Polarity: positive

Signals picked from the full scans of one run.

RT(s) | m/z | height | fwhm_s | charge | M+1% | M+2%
115 | 281.113 | 7.9e3 | 2 | - | - | -
115 | 461.482 | 4.9e3 | 2 | - | - | -
116 | 461.728 | 5.8e3 | 2 | - | - | -
116 | 306.051 | 5.3e3 | 2 | - | - | -
116 | 479.795 | 4.7e3 | 2 | - | - | -
116 | 367.149 | 1.9e4 | 2 | 1 | 22 | -
116 | 336.071 | 1.3e4 | 2 | - | - | -
116 | 244.165 | 8.8e3 | 3 | - | - | -
116 | 479.283 | 8.0e3 | 2 | - | - | -
116 | 421.756 | 6.9e3 | 2 | 2 | 51 | -
116 | 440.091 | 4.5e3 | 3 | 2 | 45 | -
116 | 385.339 | 4.2e3 | 3 | 1 | 28 | -
116 | 476.266 | 4.1e3 | 2 | - | - | -
116 | 472.281 | 1.6e4 | 2 | 2 | 48 | -
116 | 490.277 | 7.8e3 | 3 | 2 | 59 | -
116 | 440.085 | 4.1e3 | 2 | - | - | -
117 | 483.271 | 2.2e4 | 2 | 2 | 50 | -
117 | 309.507 | 1.2e4 | 2 | 3 | 49 | -
117 | 491.265 | 6.9e3 | 2 | 2 | 54 | -
117 | 494.263 | 6.1e3 | 2 | 2 | 47 | -
117 | 443.768 | 5.6e3 | 2 | 2 | 52 | -
117 | 502.250 | 4.7e3 | 2 | 2 | 52 | -
117 | 463.754 | 4.1e3 | 2 | 2 | 71 | -
117 | 593.301 | 7.1e3 | 2 | 1 | 28 | -
117 | 428.844 | 5.6e3 | 2 | 3 | 65 | -
117 | 218.974 | 4.8e3 | 6 | - | - | -
117 | 216.194 | 9.9e3 | 3 | - | - | -
117 | 356.189 | 8.6e3 | 2 | - | - | -
118 | 355.939 | 1.2e4 | 2 | - | - | -
118 | 474.582 | 6.9e3 | 2 | - | - | -
118 | 250.093 | 1.7e4 | 1 | 1 | 13 | -
118 | 218.148 | 6.3e3 | 5 | - | - | -
118 | 169.045 | 4.2e3 | 6 | - | - | -
118 | 574.126 | 1.1e4 | 2 | - | - | -
118 | 409.894 | 6.7e3 | 2 | - | - | -
118 | 306.540 | 6.0e3 | 2 | - | - | -
119 | 273.955 | 9.1e3 | 4 | - | - | -
119 | 328.695 | 7.4e3 | 2 | - | - | -
119 | 368.721 | 6.8e3 | 2 | - | - | -
119 | 305.085 | 6.5e3 | 2 | - | - | -
119 | 552.736 | 6.0e3 | 2 | - | - | -
119 | 530.755 | 4.6e3 | 2 | - | - | -
119 | 509.220 | 2.5e4 | 2 | 2 | 48 | -
119 | 408.221 | 2.3e4 | 2 | 2 | 42 | -
119 | 487.236 | 1.7e4 | 2 | - | - | -
119 | 520.211 | 8.0e3 | 2 | 2 | 53 | -
119 | 430.203 | 7.2e3 | 2 | - | - | -
119 | 377.138 | 6.8e3 | 1 | - | - | -
119 | 427.197 | 6.3e3 | 2 | - | - | -
119 | 368.974 | 6.2e3 | 2 | - | - | -
119 | 393.719 | 5.1e3 | 2 | - | - | -
119 | 506.212 | 4.9e3 | 2 | - | - | -
119 | 295.176 | 4.1e3 | 2 | - | - | -
119 | 498.229 | 9.8e3 | 2 | 2 | 44 | -
119 | 265.080 | 7.4e3 | 2 | - | - | -
119 | 337.811 | 5.4e3 | 2 | 3 | 62 | -
119 | 629.785 | 5.0e3 | 2 | - | - | -
120 | 359.539 | 1.2e4 | 2 | - | - | -
120 | 269.906 | 9.4e3 | 2 | - | - | -
120 | 270.161 | 4.8e3 | 2 | - | - | -
120 | 236.995 | 4.7e3 | 2 | - | - | -
120 | 218.151 | 6.4e3 | 6 | - | - | -
120 | 546.806 | 6.3e3 | 2 | 2 | 61 | -
120 | 202.013 | 5.0e3 | 120 | - | - | -
120 | 377.522 | 4.3e3 | 2 | - | - | -
121 | 381.702 | 2.4e4 | 3 | 2 | 37 | -
121 | 319.116 | 8.2e3 | 2 | 2 | 31 | -
121 | 558.104 | 6.4e3 | 2 | - | - | -
121 | 669.724 | 6.2e3 | 2 | - | - | -
121 | 316.052 | 3.0e4 | 1 | - | - | -
121 | 198.940 | 2.2e4 | 1 | - | - | -
121 | 188.918 | 1.7e4 | 2 | - | - | -
121 | 88.021 | 1.4e4 | 1 | - | - | -
121 | 273.953 | 1.2e4 | 33 | - | - | -
121 | 100.110 | 9.2e3 | 3 | - | - | -
121 | 77.036 | 9.2e3 | 2 | - | - | -
121 | 337.201 | 7.0e3 | 1 | - | - | -
121 | 300.144 | 1.1e4 | 2 | 2 | 29 | -
122 | 272.676 | 8.7e3 | 3 | - | - | -
122 | 394.218 | 5.2e3 | 2 | - | - | -
122 | 334.651 | 2.6e4 | 2 | 2 | 31 | -
122 | 630.342 | 2.2e4 | 2 | 1 | 31 | 9
122 | 517.260 | 1.5e4 | 3 | 1 | 38 | 10
122 | 201.123 | 1.2e4 | 2 | - | - | -
122 | 297.804 | 8.5e3 | 2 | - | - | -
122 | 329.670 | 4.9e3 | 2 | - | - | -
122 | 306.670 | 4.3e3 | 3 | 2 | 42 | -
122 | 352.195 | 4.3e3 | 3 | - | - | -
122 | 407.689 | 1.0e4 | 2 | - | - | -
122 | 348.102 | 1.0e4 | 2 | - | - | -
122 | 446.200 | 7.9e3 | 2 | - | - | -
122 | 353.194 | 4.5e3 | 2 | - | - | -
123 | 187.097 | 1.2e4 | 2 | - | - | -
123 | 167.549 | 4.8e3 | 43 | - | - | -
124 | 446.903 | 1.1e4 | 2 | 3 | 67 | -
124 | 716.376 | 6.1e3 | 2 | 1 | 39 | -
124 | 335.438 | 5.9e3 | 3 | - | - | -
124 | 70.012 | 5.5e3 | 119 | - | - | -
124 | 176.554 | 4.1e3 | 19 | - | - | -
124 | 391.181 | 4.1e3 | 2 | - | - | -
124 | 295.128 | 2.4e4 | 2 | - | - | -
124 | 502.251 | 1.7e4 | 2 | 1 | 26 | -
124 | 377.668 | 1.3e4 | 2 | 2 | 39 | -
124 | 139.017 | 9.1e3 | 36 | - | - | -
124 | 330.928 | 6.8e3 | 2 | - | - | -
124 | 252.116 | 5.8e3 | 2 | - | - | -
124 | 118.122 | 6.3e3 | 21 | - | - | -
125 | 360.200 | 7.2e3 | 3 | 3 | 53 | -
125 | 154.989 | 6.3e3 | 167 | - | - | -
125 | 318.167 | 4.3e3 | 2 | 1 | 35 | -
125 | 440.208 | 4.8e3 | 2 | 1 | 35 | -
125 | 274.646 | 4.1e3 | 3 | - | - | -
126 | 403.716 | 1.1e4 | 2 | - | - | -
126 | 172.309 | 9.9e3 | 1 | - | - | -
126 | 510.255 | 5.5e3 | 2 | 2 | 56 | -
126 | 397.247 | 5.3e3 | 2 | - | - | -
126 | 383.026 | 4.2e3 | 2 | - | - | -
126 | 331.133 | 4.4e3 | 2 | - | - | -
127 | 448.240 | 1.9e4 | 2 | - | - | -
127 | 255.942 | 1.1e4 | 15 | - | - | -
127 | 195.122 | 1.0e4 | 2 | - | - | -
127 | 448.235 | 1.5e4 | 3 | - | - | -
127 | 416.285 | 1.4e4 | 2 | - | - | -
127 | 233.077 | 8.0e3 | 2 | - | - | -
127 | 341.255 | 5.5e3 | 2 | 1 | 23 | -
127 | 359.196 | 4.3e3 | 2 | - | - | -
127 | 343.203 | 4.4e3 | 2 | - | - | -
127 | 382.160 | 9.0e3 | 2 | - | - | -
128 | 367.959 | 6.2e3 | 3 | - | - | -
128 | 384.112 | 7.9e3 | 2 | - | - | -
128 | 367.709 | 7.4e3 | 3 | - | - | -
128 | 413.699 | 4.1e3 | 2 | - | - | -
128 | 406.203 | 1.2e4 | 2 | - | - | -
128 | 300.687 | 6.4e3 | 2 | 2 | 47 | -
129 | 231.132 | 2.8e4 | 2 | - | - | -
129 | 461.250 | 2.3e4 | 2 | 1 | 26 | -
129 | 390.210 | 1.8e4 | 4 | 1 | 24 | -
129 | 409.145 | 1.2e4 | 2 | 2 | 40 | -
129 | 255.945 | 1.1e4 | 3 | - | - | -
129 | 450.264 | 1.1e4 | 2 | 2 | 53 | -
129 | 250.103 | 9.4e3 | 2 | - | - | -
129 | 204.134 | 6.9e3 | 2 | - | - | -
129 | 283.785 | 4.2e3 | 2 | - | - | -
129 | 247.128 | 2.4e4 | 2 | 1 | 10 | -
129 | 540.243 | 1.8e4 | 2 | 2 | 49 | -
129 | 344.685 | 1.7e4 | 2 | 2 | 37 | -
129 | 201.123 | 1.4e4 | 2 | - | - | -
129 | 423.141 | 1.0e4 | 2 | 2 | 42 | -
129 | 532.260 | 7.6e3 | 2 | 2 | 54 | -
129 | 559.212 | 6.9e3 | 2 | 2 | 49 | -
129 | 341.847 | 6.9e3 | 2 | 3 | 51 | -
129 | 801.306 | 5.3e3 | 2 | - | - | -
129 | 463.756 | 5.3e3 | 2 | 2 | 50 | -
129 | 231.630 | 5.3e3 | 2 | - | - | -
129 | 488.285 | 5.3e3 | 3 | - | - | -
129 | 779.332 | 5.0e3 | 2 | - | - | -
129 | 363.656 | 4.8e3 | 2 | - | - | -
129 | 692.367 | 4.3e3 | 3 | 1 | 33 | -
129 | 373.145 | 7.2e3 | 2 | - | - | -
130 | 635.802 | 5.5e3 | 2 | 2 | 52 | -
130 | 365.725 | 5.5e3 | 2 | - | - | -
130 | 501.144 | 4.7e3 | 2 | 2 | 47 | -
130 | 431.532 | 6.6e3 | 2 | 3 | 57 | -
130 | 263.154 | 5.6e3 | 3 | - | - | -
130 | 333.211 | 5.6e3 | 2 | - | - | -
130 | 533.328 | 4.4e3 | 2 | - | - | -
130 | 506.663 | 2.9e4 | 2 | - | - | -
130 | 632.821 | 2.3e4 | 2 | 1 | 5 | -
130 | 632.574 | 1.6e4 | 2 | 2 | 100 | -
130 | 422.218 | 1.6e4 | 2 | - | - | -
130 | 506.863 | 1.5e4 | 3 | - | - | -
130 | 422.052 | 1.1e4 | 2 | 3 | 88 | -
130 | 390.539 | 8.6e3 | 2 | 3 | 48 | -
130 | 267.169 | 8.3e3 | 2 | - | - | -
130 | 633.327 | 7.9e3 | 3 | - | - | -
130 | 642.307 | 6.9e3 | 2 | - | - | -
130 | 236.070 | 6.5e3 | 12 | - | - | -
130 | 514.050 | 5.7e3 | 2 | - | - | -
130 | 243.133 | 4.5e3 | 2 | - | - | -
130 | 642.057 | 4.1e3 | 2 | 2 | 101 | -
131 | 272.169 | 9.6e3 | 3 | - | - | -
131 | 366.541 | 6.2e3 | 1 | - | - | -
131 | 236.999 | 5.1e3 | 10 | - | - | -
131 | 422.554 | 4.7e3 | 3 | - | - | -
131 | 513.851 | 4.5e3 | 2 | - | - | -
131 | 584.803 | 4.4e3 | 3 | - | - | -
131 | 272.933 | 6.6e3 | 13 | - | - | -
131 | 257.975 | 5.9e3 | 8 | - | - | -
131 | 507.062 | 5.5e3 | 3 | - | - | -
131 | 126.990 | 4.9e3 | 12 | - | - | -
131 | 218.148 | 6.6e3 | 2 | - | - | -
131 | 420.698 | 4.2e3 | 2 | - | - | -
132 | 384.556 | 1.2e4 | 2 | 3 | 61 | -
132 | 284.171 | 1.0e4 | 2 | - | - | -
132 | 284.420 | 7.2e3 | 2 | - | - | -
132 | 290.945 | 6.6e3 | 30 | - | - | -
132 | 185.124 | 5.4e3 | 1 | - | - | -
132 | 378.554 | 5.0e3 | 3 | 3 | 71 | -
132 | 630.803 | 4.8e3 | 2 | - | - | -
132 | 207.110 | 1.7e4 | 2 | - | - | -
132 | 128.019 | 1.5e4 | 229 | - | - | -
132 | 354.218 | 8.0e3 | 3 | - | - | -
132 | 169.045 | 4.8e3 | 95 | - | - | -
132 | 516.764 | 1.8e4 | 2 | 1 | 21 | -
132 | 336.630 | 5.8e3 | 2 | - | - | -
132 | 505.007 | 4.9e3 | 2 | - | - | -
132 | 218.151 | 5.9e3 | 4 | - | - | -
132 | 433.565 | 4.4e3 | 2 | - | - | -
133 | 543.275 | 1.5e4 | 2 | 1 | 24 | -
133 | 120.080 | 1.4e4 | 3 | 1 | 8 | -
133 | 253.128 | 1.0e4 | 2 | - | - | -
133 | 200.602 | 9.7e3 | 2 | - | - | -
133 | 400.197 | 9.2e3 | 2 | - | - | -
133 | 364.716 | 7.1e3 | 2 | - | - | -
133 | 409.186 | 6.4e3 | 2 | - | - | -
133 | 291.115 | 6.0e3 | 2 | - | - | -
133 | 544.908 | 5.1e3 | 2 | 3 | 77 | -
133 | 195.563 | 4.3e3 | 2 | - | - | -
133 | 402.190 | 2.5e4 | 2 | 2 | 43 | -
133 | 316.143 | 1.9e4 | 2 | 2 | 29 | -
133 | 403.559 | 1.1e4 | 2 | 3 | 70 | -
133 | 203.065 | 9.8e3 | 2 | - | - | -
133 | 429.241 | 7.3e3 | 2 | 3 | 68 | -
133 | 386.702 | 6.4e3 | 2 | 2 | 56 | -
133 | 132.102 | 6.0e3 | 2 | - | - | -
133 | 235.115 | 4.2e3 | 2 | - | - | -
133 | 593.327 | 2.8e4 | 2 | 1 | 31 | -
133 | 213.157 | 2.7e4 | 3 | - | - | -
133 | 446.260 | 2.5e4 | 2 | 1 | 24 | -
133 | 417.246 | 1.9e4 | 2 | 1 | 24 | -
133 | 745.378 | 1.0e4 | 2 | 1 | 36 | -
133 | 488.283 | 8.4e3 | 2 | - | - | -
133 | 617.321 | 7.1e3 | 2 | - | - | -
133 | 615.307 | 6.4e3 | 2 | - | - | -
133 | 349.208 | 5.1e3 | 2 | - | - | -
133 | 411.144 | 5.0e3 | 2 | - | - | -
133 | 561.281 | 4.5e3 | 3 | - | - | -
133 | 561.030 | 4.2e3 | 2 | - | - | -
134 | 365.557 | 3.0e4 | 2 | - | - | -
134 | 261.785 | 2.4e4 | 3 | - | - | -
134 | 392.170 | 2.2e4 | 2 | 2 | 35 | -
134 | 430.229 | 2.2e4 | 3 | - | - | -
134 | 376.194 | 1.7e4 | 2 | 2 | 46 | -
134 | 403.158 | 1.4e4 | 2 | 2 | 33 | -
134 | 334.652 | 1.2e4 | 2 | - | - | -
134 | 395.171 | 1.1e4 | 2 | 2 | 49 | -
134 | 767.358 | 1.0e4 | 2 | 1 | 32 | -
134 | 637.289 | 7.2e3 | 2 | - | - | -
134 | 751.395 | 7.0e3 | 2 | - | - | -
134 | 269.106 | 6.4e3 | 2 | - | - | -
134 | 517.493 | 4.4e3 | 2 | - | - | -
134 | 472.755 | 2.4e4 | 2 | 2 | 53 | -
134 | 430.704 | 1.6e4 | 2 | - | - | -
134 | 185.165 | 1.4e4 | 2 | - | - | -
134 | 388.153 | 1.2e4 | 2 | 2 | 38 | -
134 | 471.218 | 1.2e4 | 2 | 2 | 47 | -
134 | 394.718 | 1.1e4 | 2 | - | - | -
134 | 530.735 | 4.9e3 | 2 | - | - | -
134 | 328.156 | 4.4e3 | 2 | 3 | 57 | -
134 | 404.936 | 6.7e3 | 2 | - | - | -
134 | 600.548 | 5.0e3 | 2 | 2 | 77 | -
135 | 610.769 | 2.2e4 | 2 | 2 | 51 | -
135 | 661.237 | 1.0e4 | 2 | 2 | 55 | -
135 | 664.246 | 8.1e3 | 2 | 2 | 62 | -
135 | 599.772 | 6.6e3 | 2 | 2 | 67 | -
135 | 607.753 | 5.8e3 | 2 | 2 | 55 | -
135 | 600.799 | 5.5e3 | 2 | - | - | -
135 | 629.743 | 4.9e3 | 2 | - | - | -
135 | 588.788 | 2.1e4 | 2 | 2 | 59 | -
135 | 405.511 | 1.2e4 | 2 | 3 | 47 | -
135 | 618.754 | 8.6e3 | 2 | - | - | -
135 | 420.256 | 6.9e3 | 2 | - | - | -
135 | 619.248 | 4.3e3 | 2 | - | - | -
135 | 532.284 | 2.8e4 | 2 | 1 | 23 | -
135 | 390.213 | 2.6e4 | 2 | - | - | -
135 | 285.622 | 2.0e4 | 1 | - | - | -
135 | 586.335 | 2.0e4 | 2 | 2 | 62 | -
135 | 461.248 | 1.5e4 | 2 | - | - | -
135 | 480.260 | 1.2e4 | 2 | 2 | 38 | -
135 | 143.082 | 5.5e3 | 2 | - | - | -
136 | 403.875 | 9.5e3 | 2 | 3 | 54 | -
136 | 576.253 | 8.8e3 | 2 | - | - | -
136 | 536.800 | 6.9e3 | 1 | - | - | -
136 | 554.266 | 5.8e3 | 2 | - | - | -
136 | 466.217 | 5.1e3 | 2 | 2 | 49 | -
136 | 342.189 | 4.3e3 | 3 | - | - | -
136 | 364.717 | 7.0e3 | 3 | - | - | -
136 | 321.137 | 4.9e3 | 2 | - | - | -
136 | 451.265 | 2.2e4 | 2 | 1 | 25 | -
136 | 251.629 | 2.2e4 | 2 | - | - | -
136 | 502.252 | 2.1e4 | 2 | 1 | 22 | -
136 | 373.721 | 2.0e4 | 2 | 2 | 41 | -
136 | 303.502 | 1.5e4 | 2 | 3 | 48 | -
136 | 462.227 | 1.4e4 | 2 | 2 | 40 | -
136 | 405.198 | 1.1e4 | 3 | - | - | -
136 | 476.981 | 8.8e3 | 1 | - | - | -
136 | 487.323 | 7.7e3 | 2 | - | - | -
136 | 387.185 | 7.3e3 | 2 | - | - | -
136 | 488.243 | 7.1e3 | 3 | 2 | 51 | -
136 | 226.138 | 6.9e3 | 2 | - | - | -
136 | 506.718 | 5.4e3 | 2 | 2 | 62 | -
136 | 328.801 | 5.1e3 | 2 | - | - | -
136 | 427.221 | 4.5e3 | 2 | - | - | -
136 | 952.503 | 4.2e3 | 1 | - | - | -
136 | 332.162 | 4.1e3 | 2 | 3 | 53 | -
136 | 325.501 | 4.1e3 | 2 | - | - | -
137 | 502.246 | 1.9e4 | 3 | - | - | -
137 | 181.072 | 1.3e4 | 2 | - | - | -
137 | 369.170 | 7.0e3 | 2 | - | - | -
137 | 428.256 | 5.0e3 | 3 | - | - | -
137 | 337.839 | 5.4e3 | 2 | - | - | -
137 | 126.992 | 4.9e3 | 4 | - | - | -
137 | 680.359 | 2.2e4 | 4 | - | - | -
137 | 308.196 | 1.5e4 | 2 | - | - | -
137 | 235.106 | 1.2e4 | 2 | - | - | -
137 | 207.112 | 1.0e4 | 4 | - | - | -
137 | 366.194 | 8.5e3 | 2 | - | - | -
137 | 560.774 | 7.7e3 | 2 | - | - | -
137 | 366.524 | 5.3e3 | 3 | 3 | 44 | -
137 | 582.751 | 5.1e3 | 2 | 2 | 72 | -
137 | 557.785 | 4.2e3 | 2 | 2 | 77 | -
137 | 372.716 | 4.1e3 | 2 | 2 | 69 | -
138 | 359.657 | 2.9e4 | 3 | 2 | 36 | -
138 | 240.108 | 1.2e4 | 3 | - | - | -
138 | 255.942 | 1.1e4 | 7 | - | - | -
138 | 239.149 | 1.1e4 | 3 | - | - | -
138 | 136.062 | 1.7e4 | 2 | - | - | -
138 | 392.709 | 1.2e4 | 2 | 2 | 37 | -
138 | 392.959 | 8.9e3 | 2 | - | - | -
138 | 492.263 | 8.2e3 | 2 | - | - | -
138 | 314.368 | 5.3e3 | 2 | - | - | -
138 | 314.567 | 4.7e3 | 2 | - | - | -
138 | 364.178 | 4.3e3 | 2 | - | - | -
138 | 345.150 | 1.3e4 | 2 | - | - | -
138 | 320.078 | 7.3e3 | 2 | - | - | -
138 | 364.958 | 7.2e3 | 2 | - | - | -
138 | 230.141 | 5.3e3 | 5 | - | - | -
138 | 290.941 | 5.3e3 | 3 | - | - | -
138 | 396.888 | 5.2e3 | 2 | 3 | 52 | -
138 | 641.835 | 1.3e4 | 3 | 2 | 77 | -
138 | 375.185 | 8.5e3 | 2 | - | - | -
138 | 361.892 | 7.6e3 | 2 | - | - | -
138 | 408.733 | 7.3e3 | 2 | - | - | -
138 | 358.109 | 6.1e3 | 2 | - | - | -
138 | 376.125 | 5.7e3 | 3 | - | - | -
138 | 347.693 | 5.4e3 | 2 | - | - | -
138 | 335.688 | 4.3e3 | 2 | - | - | -
138 | 409.228 | 4.2e3 | 2 | - | - | -
139 | 566.257 | 1.7e4 | 2 | 2 | 61 | -
139 | 440.876 | 8.2e3 | 2 | - | - | -
139 | 376.121 | 5.7e3 | 2 | - | - | -
139 | 597.309 | 4.9e3 | 2 | - | - | -
139 | 546.789 | 4.3e3 | 2 | 2 | 73 | -
139 | 490.249 | 5.6e3 | 2 | - | - | -
139 | 236.073 | 5.5e3 | 7 | - | - | -
139 | 334.658 | 5.4e3 | 2 | 2 | 41 | -
139 | 673.323 | 1.4e4 | 2 | 1 | 31 | -
139 | 651.343 | 1.0e4 | 2 | 1 | 31 | 14
139 | 351.207 | 8.1e3 | 2 | - | - | -
139 | 423.255 | 7.3e3 | 2 | 2 | 46 | -
139 | 401.245 | 4.6e3 | 4 | 3 | 71 | -
140 | 148.112 | 2.4e4 | 2 | 1 | 11 | -
140 | 217.080 | 7.9e3 | 2 | - | - | -
140 | 346.220 | 6.2e3 | 2 | - | - | -
140 | 159.092 | 2.9e4 | 2 | - | - | -
140 | 117.058 | 2.2e4 | 2 | - | - | -
140 | 132.081 | 2.1e4 | 2 | 1 | 15 | -
140 | 243.181 | 2.0e4 | 1 | - | - | -
140 | 188.318 | 2.0e4 | 2 | - | - | -
140 | 115.054 | 2.0e4 | 2 | - | - | -
140 | 227.078 | 1.3e4 | 2 | - | - | -
140 | 142.064 | 1.2e4 | 2 | - | - | -
140 | 145.083 | 9.3e3 | 2 | - | - | -
140 | 430.725 | 7.8e3 | 2 | 2 | 59 | -
140 | 306.038 | 7.7e3 | 2 | - | - | -
140 | 243.041 | 6.8e3 | 2 | - | - | -
140 | 435.238 | 5.7e3 | 2 | - | - | -
140 | 372.999 | 5.3e3 | 2 | - | - | -
140 | 284.071 | 5.3e3 | 3 | - | - | -
140 | 460.920 | 5.0e3 | 2 | - | - | -
140 | 289.049 | 1.5e4 | 2 | - | - | -
140 | 178.133 | 1.5e4 | 2 | 1 | 13 | -
140 | 130.064 | 1.3e4 | 2 | - | - | -
140 | 329.195 | 1.1e4 | 2 | 3 | 46 | -
140 | 160.075 | 5.5e3 | 3 | - | - | -
141 | 493.291 | 5.3e3 | 2 | 2 | 72 | -
141 | 416.243 | 1.5e4 | 2 | - | - | -
141 | 398.713 | 4.4e3 | 2 | - | - | -
142 | 708.362 | 1.4e4 | 2 | 2 | 44 | -
142 | 566.889 | 1.3e4 | 2 | - | - | -
142 | 567.091 | 9.3e3 | 3 | - | - | -
142 | 708.110 | 9.0e3 | 2 | 2 | 131 | -
142 | 566.692 | 8.7e3 | 2 | - | - | -
142 | 487.263 | 7.2e3 | 2 | 2 | 43 | -
142 | 218.151 | 6.2e3 | 8 | - | - | -
142 | 567.289 | 6.0e3 | 2 | - | - | -
142 | 574.485 | 5.7e3 | 2 | - | - | -
142 | 391.208 | 4.1e3 | 2 | - | - | -
142 | 574.678 | 4.1e3 | 2 | - | - | -
142 | 456.730 | 5.4e3 | 3 | - | - | -
